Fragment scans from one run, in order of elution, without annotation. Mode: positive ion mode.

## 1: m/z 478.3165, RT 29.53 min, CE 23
ions <- data.frame(mz_array = c(60.0638, 67.0365, 76.8958, 80.0583, 133.0360, 173.8530, 228.9624, 397.3851),
  intensity_array = c(59, 55, 60, 50, 53, 65, 100, 63))

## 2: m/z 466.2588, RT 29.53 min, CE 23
ions <- data.frame(mz_array = c(125.9641, 182.8220, 228.9620, 228.9746, 236.9577, 441.0602, 458.0490),
  intensity_array = c(46, 52, 100, 58, 58, 44, 63))

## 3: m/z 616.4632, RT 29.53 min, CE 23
ions <- data.frame(mz_array = c(80.0561, 95.0229, 101.9720, 217.9328, 228.9688, 307.2695, 334.1096, 345.9646, 401.9304, 437.8531, 508.2599, 538.5579, 538.9195),
  intensity_array = c(78, 81, 79, 77, 100, 75, 79, 84, 85, 82, 91, 88, 79))

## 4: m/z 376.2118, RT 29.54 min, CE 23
ions <- data.frame(mz_array = c(58.0121, 59.0478, 65.9780, 84.8663, 90.8705, 94.1224, 154.1035, 188.8889, 228.9687, 259.8587, 291.9375),
  intensity_array = c(44, 41, 41, 44, 43, 45, 49, 46, 100, 44, 46))

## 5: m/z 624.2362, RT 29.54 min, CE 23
ions <- data.frame(mz_array = c(73.0050, 96.0911, 166.2081, 228.9651, 235.2492, 312.2647, 329.9681, 344.8006, 368.4143),
  intensity_array = c(94, 77, 92, 97, 79, 81, 80, 80, 100))

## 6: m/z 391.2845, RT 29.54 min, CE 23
ions <- data.frame(mz_array = c(52.9566, 71.9160, 170.9890, 202.0659, 228.9596, 228.9723, 244.8634, 376.1553, 384.0691),
  intensity_array = c(57, 51, 49, 100, 65, 60, 53, 49, 56))

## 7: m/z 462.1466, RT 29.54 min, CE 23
ions <- data.frame(mz_array = c(55.9373, 103.9067, 117.9629, 228.9637, 333.2818, 379.3992),
  intensity_array = c(61, 58, 71, 100, 60, 59))

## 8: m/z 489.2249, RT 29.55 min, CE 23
ions <- data.frame(mz_array = c(81.0308, 103.1419, 105.0633, 132.0332, 167.9644, 196.8650, 228.9712, 239.8828, 316.9027, 489.2253),
  intensity_array = c(6, 6, 5, 5, 6, 5, 6, 6, 5, 100))

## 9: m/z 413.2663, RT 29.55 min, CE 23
ions <- data.frame(mz_array = c(64.9813, 84.9529, 228.9708, 317.9363, 413.2661),
  intensity_array = c(12, 16, 20, 12, 100))

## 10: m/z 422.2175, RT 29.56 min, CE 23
ions <- data.frame(mz_array = c(199.0611, 219.8734, 222.7427, 228.9685, 236.1658, 348.2516),
  intensity_array = c(100, 72, 76, 95, 70, 87))

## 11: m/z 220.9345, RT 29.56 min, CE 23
ions <- data.frame(mz_array = c(90.9767, 119.0980, 147.9519, 149.0327, 159.8550, 202.0657),
  intensity_array = c(100, 20, 17, 16, 17, 32))

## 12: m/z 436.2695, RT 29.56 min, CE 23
ions <- data.frame(mz_array = c(98.0053, 202.0890, 228.9646, 309.2044, 333.3514),
  intensity_array = c(53, 100, 97, 59, 57))

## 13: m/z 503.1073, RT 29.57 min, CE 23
ions <- data.frame(mz_array = c(90.8939, 120.0401, 149.0450, 167.0552, 173.0407, 228.9638, 263.7227, 281.0518, 285.8354, 299.0616, 301.6750, 415.0361, 475.5822, 480.4137),
  intensity_array = c(21, 20, 20, 23, 23, 27, 21, 25, 20, 52, 22, 100, 23, 23))

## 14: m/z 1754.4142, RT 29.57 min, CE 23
ions <- data.frame(mz_array = c(159.6639, 179.7553, 201.9636, 202.1426, 212.4568, 228.9569, 228.9724, 230.5274, 270.5415, 298.2541, 373.6669, 443.6309, 446.0807, 455.0254, 558.8908, 872.8062),
  intensity_array = c(26, 21, 27, 22, 24, 55, 100, 23, 25, 23, 22, 27, 29, 27, 27, 23))

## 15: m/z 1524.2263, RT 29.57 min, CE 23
ions <- data.frame(mz_array = c(191.2760, 202.0781, 290.8744, 365.3385, 397.5496, 775.4185, 848.3485, 947.9609, 1312.2034),
  intensity_array = c(18, 100, 21, 19, 19, 23, 21, 19, 20))

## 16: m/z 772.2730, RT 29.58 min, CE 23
ions <- data.frame(mz_array = c(84.0631, 104.8591, 202.0779, 203.0839, 291.7840, 328.0981, 433.4840, 529.3227, 550.9702, 622.8849),
  intensity_array = c(23, 24, 100, 28, 26, 24, 21, 27, 25, 23))

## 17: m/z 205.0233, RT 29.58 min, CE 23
ions <- data.frame(mz_array = c(69.0365, 88.9783, 180.1682, 202.0777, 205.0231),
  intensity_array = c(9, 16, 9, 46, 100))

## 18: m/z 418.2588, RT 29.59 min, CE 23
ions <- data.frame(mz_array = c(58.9203, 63.0049, 67.9016, 75.0728, 82.0639, 84.0186, 88.9781, 101.9478, 123.0796, 143.1553, 196.1852, 202.0780, 228.9647, 282.1578, 308.9091),
  intensity_array = c(23, 24, 27, 30, 29, 27, 29, 27, 27, 24, 24, 100, 32, 24, 30))

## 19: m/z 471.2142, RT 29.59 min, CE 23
ions <- data.frame(mz_array = c(54.9854, 79.0319, 129.1122, 154.0954, 202.0783, 203.0816, 284.3218, 471.2146),
  intensity_array = c(17, 14, 15, 16, 100, 18, 17, 90))

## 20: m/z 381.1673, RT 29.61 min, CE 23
ions <- data.frame(mz_array = c(81.0112, 116.9388, 202.0779, 220.2096, 381.1675),
  intensity_array = c(6, 6, 31, 6, 100))

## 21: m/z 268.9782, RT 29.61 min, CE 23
ions <- data.frame(mz_array = c(50.4682, 57.0138, 67.2321, 67.8612, 82.1542, 84.4936, 97.3752, 104.8350, 109.8367, 202.0777, 202.7462, 228.9663),
  intensity_array = c(21, 19, 19, 19, 20, 19, 21, 17, 22, 100, 21, 27))

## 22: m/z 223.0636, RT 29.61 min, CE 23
ions <- data.frame(mz_array = c(63.9008, 78.0988, 135.0813, 149.1171, 199.0842, 202.0781, 223.0641),
  intensity_array = c(21, 18, 19, 20, 18, 100, 78))

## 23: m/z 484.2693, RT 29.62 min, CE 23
ions <- data.frame(mz_array = c(54.0106, 78.9256, 91.0709, 161.0800, 195.9661, 202.0657, 292.9046, 484.2738),
  intensity_array = c(42, 39, 45, 40, 43, 100, 50, 88))

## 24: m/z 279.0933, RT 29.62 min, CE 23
ions <- data.frame(mz_array = c(73.9267, 124.9091, 211.0680, 228.9597, 268.9273, 279.0931),
  intensity_array = c(6, 6, 6, 6, 6, 100))

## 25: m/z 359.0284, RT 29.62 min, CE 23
ions <- data.frame(mz_array = c(56.0658, 64.9165, 86.1077, 89.0152, 184.9302, 274.2985, 308.2067),
  intensity_array = c(91, 83, 98, 86, 89, 100, 84))

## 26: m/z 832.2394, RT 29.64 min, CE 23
ions <- data.frame(mz_array = c(104.0357, 107.9669, 149.0448, 187.9084, 204.8056, 221.0851, 225.0424, 239.0947, 243.7308, 281.0509, 299.0611, 355.0699, 355.0962, 392.2683, 415.0361, 429.0893, 583.4427, 755.4937),
  intensity_array = c(8, 8, 7, 6, 6, 15, 7, 7, 6, 10, 20, 100, 11, 8, 12, 18, 8, 8))

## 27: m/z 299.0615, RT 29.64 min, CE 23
ions <- data.frame(mz_array = c(98.0903, 225.1273, 228.9600, 228.9727),
  intensity_array = c(50, 100, 85, 62))

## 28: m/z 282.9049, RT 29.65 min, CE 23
ions <- data.frame(mz_array = c(50.0001, 61.8998, 74.0704, 197.8024, 228.9587, 228.9708, 271.0750),
  intensity_array = c(70, 70, 78, 73, 83, 100, 69))

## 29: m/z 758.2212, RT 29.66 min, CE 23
ions <- data.frame(mz_array = c(84.0019, 97.0678, 149.0452, 202.9628, 221.0849, 225.0437, 228.9706, 239.0959, 239.2970, 281.0510, 299.0615, 341.0193, 355.0693, 359.0286, 387.9962, 415.0359, 429.0885, 474.9986, 476.3866, 503.1060, 513.1026, 758.2192),
  intensity_array = c(6, 7, 13, 6, 19, 10, 8, 14, 6, 41, 100, 16, 60, 41, 7, 43, 83, 7, 6, 53, 6, 8))

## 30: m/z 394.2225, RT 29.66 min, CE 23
ions <- data.frame(mz_array = c(50.0337, 50.3540, 52.0926, 105.1821, 117.1605, 129.7519, 162.6139, 165.3878, 202.0890, 258.9150, 261.3549),
  intensity_array = c(54, 42, 47, 48, 42, 52, 46, 48, 100, 54, 52))

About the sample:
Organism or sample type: Homo sapiens
Acquired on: Thermo Orbitrap Exploris 240
Run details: treatment: HCMV infection (TB40/E-GFP); strain: HFF-hTERT fibroblasts; time: 24 hours post infection; material: cultured fibroblast cells; sample source: Primary human fibroblast cells (HFF)
Data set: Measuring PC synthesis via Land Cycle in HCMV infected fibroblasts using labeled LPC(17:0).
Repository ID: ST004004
